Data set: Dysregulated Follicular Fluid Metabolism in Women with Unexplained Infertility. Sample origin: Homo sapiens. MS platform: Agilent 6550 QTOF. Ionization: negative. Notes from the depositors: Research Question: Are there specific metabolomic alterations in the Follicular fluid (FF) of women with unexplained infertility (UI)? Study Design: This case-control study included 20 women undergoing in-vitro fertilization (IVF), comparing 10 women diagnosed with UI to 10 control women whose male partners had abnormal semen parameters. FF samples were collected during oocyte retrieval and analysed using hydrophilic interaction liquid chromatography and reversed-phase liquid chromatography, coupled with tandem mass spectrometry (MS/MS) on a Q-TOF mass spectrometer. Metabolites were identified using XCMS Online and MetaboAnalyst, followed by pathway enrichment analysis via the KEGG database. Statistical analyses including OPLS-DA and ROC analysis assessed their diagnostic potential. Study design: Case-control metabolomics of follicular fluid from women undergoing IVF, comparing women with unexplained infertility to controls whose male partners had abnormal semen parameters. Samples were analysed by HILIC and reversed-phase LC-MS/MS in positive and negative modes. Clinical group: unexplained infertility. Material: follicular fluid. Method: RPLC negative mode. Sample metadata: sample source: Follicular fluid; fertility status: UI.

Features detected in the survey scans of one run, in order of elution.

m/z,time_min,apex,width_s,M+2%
408.8939,0.81,4.0e2,19,-
180.8549,0.81,3.8e2,9,-
264.9854,0.83,5.5e2,11,-
216.9829,0.83,5.1e2,13,-
202.9130,0.83,4.5e2,40,-
159.8552,0.84,6.3e2,9,-
121.0258,0.84,5.2e2,32,-
256.9947,0.84,5.0e2,9,-
176.9135,0.84,4.0e2,10,-
162.9099,0.84,4.0e2,13,-
196.9382,0.84,3.2e2,10,-
283.2581,0.86,1.1e3,28,-
180.9839,0.86,1.0e3,15,-
266.9837,0.86,7.2e2,24,-
218.9278,0.86,6.9e2,13,-
192.8817,0.86,6.8e2,25,-
332.9132,0.86,5.8e2,15,-
236.8928,0.86,5.4e2,9,-
292.9777,0.86,4.1e2,8,-
390.9980,0.86,2.8e2,7,-
158.9479,0.90,5.5e2,20,-
315.8286,0.90,4.9e2,8,-
274.9883,0.90,4.4e2,17,-
356.9936,0.90,4.4e2,10,-
240.9835,0.90,3.8e2,13,-
302.9848,0.90,3.5e2,21,-
140.9922,0.90,2.9e2,7,-
182.9845,0.92,5.7e2,10,-
164.9923,0.92,2.7e2,10,-
246.9229,0.94,9.7e2,26,-
276.9863,0.94,4.5e2,9,-
131.8857,0.99,5.0e3,8,-
142.9107,0.99,3.4e3,8,-
293.0430,1.18,6.2e3,15,-
455.0933,1.18,4.2e3,15,-
152.9738,1.18,3.7e3,15,-
124.9878,1.18,1.2e3,27,-
311.0166,1.25,6.1e3,21,-
414.9551,1.25,5.8e3,18,-
629.0545,1.25,5.8e3,14,-
675.0307,1.25,5.5e3,14,-
154.0576,1.25,4.6e3,14,-
299.0374,1.25,4.6e3,18,-
133.0103,1.25,3.7e3,25,-
116.0674,1.25,3.1e3,18,-
313.0140,1.25,3.1e3,18,-
349.0974,1.25,3.0e3,18,-
127.0479,1.25,2.9e3,18,-
195.0460,1.25,2.9e3,21,-
216.0931,1.25,2.7e3,14,-
185.9885,1.25,2.6e3,18,-
135.0257,1.25,2.6e3,21,-
368.9750,1.25,2.5e3,18,-
387.1550,1.25,2.1e3,25,-
701.1778,1.25,2.1e3,30,-
191.0155,1.25,1.9e3,18,-
370.9726,1.25,1.8e3,24,-
146.0431,1.25,1.4e3,26,-
505.1651,1.32,6.2e3,21,-
367.0536,1.32,5.4e3,25,-
179.0517,1.32,2.9e3,29,-
292.1343,1.32,1.6e3,14,-
222.0259,1.32,1.3e3,17,-
192.9851,1.32,1.1e3,39,-
355.0952,1.32,1.1e3,20,-
202.1021,1.32,1.0e3,23,-
363.0001,1.42,3.1e3,22,-
563.1221,1.42,3.1e3,21,-
621.0822,1.42,2.1e3,17,-
418.9669,1.42,1.6e3,18,-
114.0522,1.42,1.6e3,21,-
476.9191,1.42,1.2e3,15,-
361.0029,1.48,3.7e3,27,-
178.0464,1.48,3.6e3,22,-
153.0144,1.48,1.7e3,18,-
438.9685,1.48,1.6e3,16,-
168.0254,1.48,1.6e3,10,-
144.0418,1.48,1.5e3,27,-
348.9824,1.48,1.4e3,30,-
319.0100,1.48,1.3e3,10,-
404.1187,1.48,1.3e3,15,-
137.0207,1.48,1.2e3,31,-
142.0596,1.48,9.3e2,23,-
280.9795,1.48,8.3e2,32,-
557.0116,1.48,6.8e2,16,-
437.1139,1.48,6.5e2,15,-
190.9874,1.48,5.8e2,20,-
371.0295,1.53,5.7e2,15,-
234.9257,1.53,5.5e2,10,-
201.0989,1.58,3.9e3,30,-
234.8546,1.58,2.8e3,20,-
156.9106,1.58,2.1e3,40,-
281.0637,1.58,1.1e3,16,-
444.9745,1.58,8.7e2,21,-
358.0371,1.58,8.5e2,13,-
350.9827,1.58,7.6e2,26,-
159.8555,1.58,6.9e2,29,-
141.8663,1.58,6.9e2,29,-
240.9850,1.58,6.9e2,32,-
236.9866,1.58,6.0e2,12,-
134.0576,1.58,4.7e2,6,-
365.0304,1.59,3.6e3,27,-
181.8326,1.59,1.1e3,24,-
186.9995,1.59,9.4e2,19,-
185.1105,1.59,8.7e2,20,-
294.8089,1.59,7.4e2,37,-
173.1004,1.59,6.0e2,19,-
408.9749,1.59,4.9e2,13,-
260.8678,1.61,1.7e3,25,-
185.1149,1.61,1.0e3,23,-
230.9822,1.61,1.0e3,27,-
178.9737,1.61,7.0e2,17,-
306.9932,1.61,6.3e2,48,-
320.9970,1.61,6.1e2,10,-
193.0835,1.61,5.9e2,24,-
130.0608,1.61,5.9e2,16,-
194.9843,1.61,5.6e2,40,-
148.9460,1.61,4.8e2,15,-
214.8665,1.61,4.7e2,13,-
183.0920,1.61,4.0e2,6,-
176.8960,1.63,2.7e3,26,-
236.8511,1.63,2.0e3,29,-
292.8107,1.63,1.0e3,23,-
178.8934,1.63,9.5e2,30,-
180.9807,1.63,8.9e2,9,-
609.1378,1.63,7.9e2,22,-
300.9868,1.63,6.2e2,18,-
374.9871,1.63,5.5e2,15,-
125.0156,1.63,4.9e2,6,-
216.9046,1.66,2.5e3,19,-
228.8381,1.66,1.6e3,41,-
217.0213,1.66,9.2e2,12,-
172.9234,1.66,9.1e2,14,-
256.8197,1.66,6.9e2,13,-
218.9265,1.66,6.8e2,17,-
254.8531,1.66,5.9e2,24,-
284.9908,1.66,5.7e2,38,-
171.0114,1.66,5.5e2,20,-
318.8262,1.66,4.7e2,18,-
483.0645,1.66,4.7e2,7,-
252.8803,1.66,4.7e2,14,-
188.9963,1.66,4.4e2,13,-
339.0030,1.68,9.3e2,22,-
177.8400,1.68,8.8e2,32,-
384.1622,1.68,7.7e2,10,-
170.9838,1.68,7.5e2,47,-
171.0151,1.68,6.2e2,21,-
142.9449,1.68,5.4e2,40,-
280.9346,1.68,4.8e2,14,-
306.9310,1.68,3.9e2,24,-
352.7658,1.68,3.8e2,10,-
154.9139,1.70,5.3e3,40,-
154.9451,1.70,9.8e2,10,-
165.8335,1.70,5.3e2,36,-
262.9895,1.70,5.1e2,24,-
350.7696,1.70,4.6e2,21,-
430.9549,1.70,4.5e2,13,-
124.8881,1.70,4.5e2,30,-
176.9925,1.70,3.7e2,9,-
404.9461,1.70,3.4e2,9,-
186.8517,1.74,9.4e2,10,-
292.8131,1.74,9.4e2,23,-
166.9214,1.74,8.7e2,24,-
229.0490,1.74,6.8e2,27,-
198.9944,1.74,5.5e2,10,-
144.0622,1.74,5.4e2,11,-
376.1593,1.74,5.0e2,12,-
182.9836,1.74,4.9e2,40,-
288.8709,1.74,3.4e2,13,-
286.9815,1.76,6.0e2,19,-
132.9887,1.76,6.0e2,27,-
204.8213,1.76,5.5e2,72,-
206.8568,1.76,5.4e2,14,-
289.0020,1.76,4.2e2,15,-
207.0992,1.76,4.0e2,6,-
194.9236,1.76,3.9e2,22,-
170.8793,1.78,4.4e3,41,-
134.8618,1.78,3.5e3,46,-
172.8756,1.78,1.8e3,38,-
141.8862,1.78,1.5e3,143,-
136.8590,1.78,1.2e3,47,-
266.9806,1.78,7.9e2,29,-
232.9204,1.78,6.4e2,17,-
312.8799,1.78,6.2e2,41,-
208.8972,1.78,5.4e2,6,-
174.0425,1.78,4.6e2,13,-
342.9955,1.78,4.5e2,17,-
206.9851,1.78,4.4e2,6,-
286.7946,1.78,4.4e2,4,-
208.9984,1.78,3.7e2,13,-
283.2581,1.79,1.2e3,141,-
260.7779,1.79,4.7e2,12,-
312.8095,1.79,4.1e2,14,-
130.9215,1.79,3.7e2,26,-
384.9931,1.79,3.4e2,13,-
113.9859,1.79,3.2e2,7,-
230.9832,1.81,8.9e2,19,-
242.9826,1.81,8.0e2,4,-
252.9866,1.81,6.1e2,28,-
125.8672,1.81,5.0e2,11,-
192.9271,1.81,4.9e2,34,-
296.8990,1.81,3.6e2,18,-
154.9548,1.83,8.9e2,14,-
212.8656,1.83,6.9e2,13,-
314.8720,1.83,5.6e2,22,-
212.9944,1.83,5.2e2,13,-
226.9899,1.83,4.9e2,16,-
180.9055,1.83,4.4e2,9,-
202.8233,1.83,4.3e2,21,-
240.0850,1.83,4.3e2,11,-
154.8952,1.84,5.6e3,150,-
230.8337,1.84,1.0e3,33,-
354.9926,1.86,1.1e3,23,-
143.8828,1.86,1.0e3,113,-
200.9139,1.86,6.7e2,18,-
158.9165,1.86,5.8e2,23,-
144.9885,1.86,4.7e2,30,-
279.8514,1.86,4.3e2,30,-
272.9041,1.86,4.3e2,10,-
178.9732,1.90,6.6e2,14,-
314.9837,1.90,5.7e2,26,-
175.8356,1.90,5.2e2,14,-
278.9837,1.90,4.8e2,18,-
382.9884,1.90,3.3e2,10,-
168.0385,1.95,2.6e3,16,-
154.9438,1.95,1.1e3,17,-
266.7934,1.95,7.5e2,21,-
308.9893,1.95,5.0e2,10,-
236.9024,1.95,4.7e2,12,-
188.8526,1.95,4.5e2,18,-
330.9940,1.95,3.6e2,8,-
168.9446,1.97,1.0e3,39,-
152.9922,1.97,8.2e2,12,-
192.9820,1.97,7.6e2,15,-
213.0167,1.97,6.2e2,33,-
407.9812,1.97,5.4e2,23,-
168.9873,1.97,4.5e2,14,-
409.9816,1.97,4.5e2,22,-
196.8734,1.97,3.9e2,10,-
292.0661,1.99,5.5e3,18,39
350.0244,1.99,8.8e2,21,-
246.9941,1.99,4.7e2,19,-
408.9807,1.99,3.9e2,13,-
218.0280,1.99,3.8e2,12,-
252.9396,1.99,3.6e2,10,-
354.0562,2.00,1.3e3,9,-
494.1866,2.00,5.2e2,17,-
352.0211,2.00,4.7e2,21,-
179.0498,2.00,4.0e2,12,-
302.0961,2.02,2.3e3,17,-
185.8703,2.02,6.6e2,21,-
264.9840,2.02,6.1e2,38,-
248.9934,2.02,4.7e2,15,-
298.0449,2.02,3.7e2,14,-
286.8758,2.02,3.4e2,10,-
156.8920,2.04,3.6e3,153,-
144.0417,2.04,8.5e2,56,-
208.8449,2.04,6.2e2,11,-
261.8064,2.04,5.7e2,8,-
129.8893,2.04,4.7e2,40,-
286.9899,2.04,4.5e2,21,-
148.9479,2.04,4.2e2,18,-
282.9762,2.04,4.2e2,21,-
304.9780,2.04,4.0e2,11,-
361.0036,2.05,6.5e2,20,-
154.9893,2.05,6.3e2,41,-
312.9853,2.05,5.2e2,9,-
176.9949,2.05,4.1e2,12,-
218.9258,2.09,7.5e2,51,-
246.9218,2.09,6.7e2,44,-
264.7730,2.09,4.8e2,9,-
210.9930,2.09,3.4e2,14,-
298.8992,2.09,3.3e2,11,-
172.9223,2.15,1.2e3,115,-
262.7776,2.15,1.1e3,108,-
264.7759,2.15,7.0e2,131,-
230.8365,2.15,6.7e2,32,-
175.8361,2.15,6.3e2,27,-
196.9804,2.15,4.1e2,12,-
172.9535,2.16,1.2e3,153,-
162.9967,2.16,9.1e2,22,-
258.8144,2.16,9.0e2,26,-
200.9164,2.16,9.0e2,156,-
609.1377,2.16,6.8e2,24,-
198.9984,2.16,4.7e2,21,-
111.0047,2.16,3.7e2,26,-
110.9041,2.18,8.1e2,52,-
276.9874,2.18,5.9e2,54,-
316.9986,2.18,3.9e2,11,-
186.8666,2.20,7.0e2,16,-
160.9118,2.20,6.1e2,23,-
216.9850,2.20,6.0e2,21,-
314.8749,2.20,5.4e2,24,-
126.8998,2.20,5.1e2,56,-
159.8512,2.20,5.0e2,19,-
292.9823,2.20,4.6e2,14,-
340.9997,2.20,3.9e2,5,-
252.8803,2.20,3.8e2,9,-
250.9885,2.20,3.5e2,12,-
279.2288,2.20,2.4e2,7,-
115.9170,2.21,6.6e2,60,-
210.9448,2.21,6.6e2,53,-
214.9887,2.21,6.4e2,7,-
132.9173,2.21,6.1e2,175,-
246.9963,2.21,4.9e2,13,-
247.0940,2.21,4.4e2,7,-
323.0082,2.21,3.8e2,22,-
547.1371,2.21,3.7e2,27,-
170.9403,2.23,9.6e2,37,-
210.8951,2.23,6.3e2,62,-
224.9902,2.23,5.6e2,50,-
178.0468,2.23,3.9e2,25,-
193.0830,2.23,3.6e2,11,-
207.0983,2.23,3.5e2,9,-
252.9401,2.23,3.4e2,9,-
130.9213,2.23,3.3e2,25,-
220.9224,2.25,9.6e2,96,-
232.9789,2.25,6.4e2,42,-
124.8881,2.25,5.0e2,15,-
333.1007,2.25,3.6e2,12,-
130.9887,2.26,9.0e2,70,-
280.9816,2.26,6.9e2,32,-
300.9851,2.26,6.4e2,17,-
296.0467,2.26,5.7e2,26,-
211.9980,2.26,4.5e2,12,-
261.8045,2.26,4.3e2,10,-
244.0320,2.26,4.2e2,16,-
120.9349,2.26,3.9e2,24,-
185.1160,2.26,3.8e2,12,-
116.0326,2.31,1.2e3,19,-
234.9256,2.31,1.1e3,13,-
184.9458,2.31,9.7e2,109,-
230.9505,2.31,6.7e2,22,-
152.9738,2.31,4.5e2,12,-
143.8614,2.31,3.9e2,9,-
256.7636,2.31,3.8e2,35,-
140.9141,2.35,8.1e2,75,-
266.7972,2.35,7.2e2,36,-
377.0827,2.35,6.2e2,8,-
112.9023,2.35,5.2e2,57,-
190.8877,2.35,5.2e2,17,-
229.8694,2.35,4.7e2,12,-
281.2433,2.35,3.5e2,12,-
243.0271,2.37,1.8e3,49,-
258.8151,2.37,8.2e2,15,-
230.9840,2.37,8.1e2,22,-
186.9943,2.37,6.1e2,22,-
168.9867,2.37,5.8e2,30,-
280.9332,2.37,5.3e2,44,-
500.0606,2.37,2.8e2,12,-
163.8366,2.38,1.6e3,142,-
204.9840,2.38,9.5e2,32,-
152.9929,2.38,7.3e2,13,-
154.9892,2.38,5.3e2,19,-
349.0052,2.38,4.3e2,16,-
317.8249,2.38,4.0e2,17,-
306.9318,2.38,3.5e2,6,-
158.8886,2.40,9.9e2,125,-
270.7897,2.40,5.6e2,12,-
117.9234,2.42,7.0e2,11,-
302.1050,2.42,6.9e2,11,-
186.8664,2.42,6.5e2,8,-
129.0525,2.42,4.1e2,23,-
190.9893,2.42,4.0e2,11,-
222.9207,2.42,3.7e2,9,-
324.9823,2.42,3.7e2,7,-
213.0177,2.43,1.1e3,19,-
270.9027,2.43,8.6e2,40,-
191.0121,2.43,6.0e2,10,-
286.9874,2.43,5.5e2,16,-
240.9863,2.43,5.1e2,42,-
194.9252,2.43,5.0e2,38,-
312.9852,2.43,4.7e2,20,-
302.9842,2.43,4.4e2,9,-
348.8796,2.43,4.1e2,29,-
142.9117,2.43,3.7e2,16,-
200.8002,2.45,1.9e3,396,-
215.0287,2.45,9.5e2,14,-
142.9453,2.45,6.8e2,83,-
356.9860,2.45,5.8e2,21,-
374.9856,2.45,4.7e2,8,-
182.9816,2.45,3.5e2,11,-
159.8403,2.50,5.7e2,9,-
271.0170,2.50,3.1e2,21,-
315.8274,2.52,5.0e2,73,-
171.0154,2.52,4.8e2,50,-
264.9876,2.52,4.0e2,9,-
250.8946,2.52,3.9e2,8,-
252.9361,2.52,3.4e2,12,-
339.0066,2.52,3.3e2,16,-
229.0482,2.53,1.8e3,66,-
300.9883,2.53,6.4e2,21,-
218.9824,2.53,5.9e2,12,-
192.8815,2.53,5.6e2,78,-
306.9963,2.53,5.5e2,13,-
254.9306,2.53,4.2e2,11,-
208.9804,2.53,3.4e2,17,-
248.9200,2.53,3.4e2,8,-
153.0141,2.53,3.2e2,9,-
132.8821,2.55,1.6e3,120,-
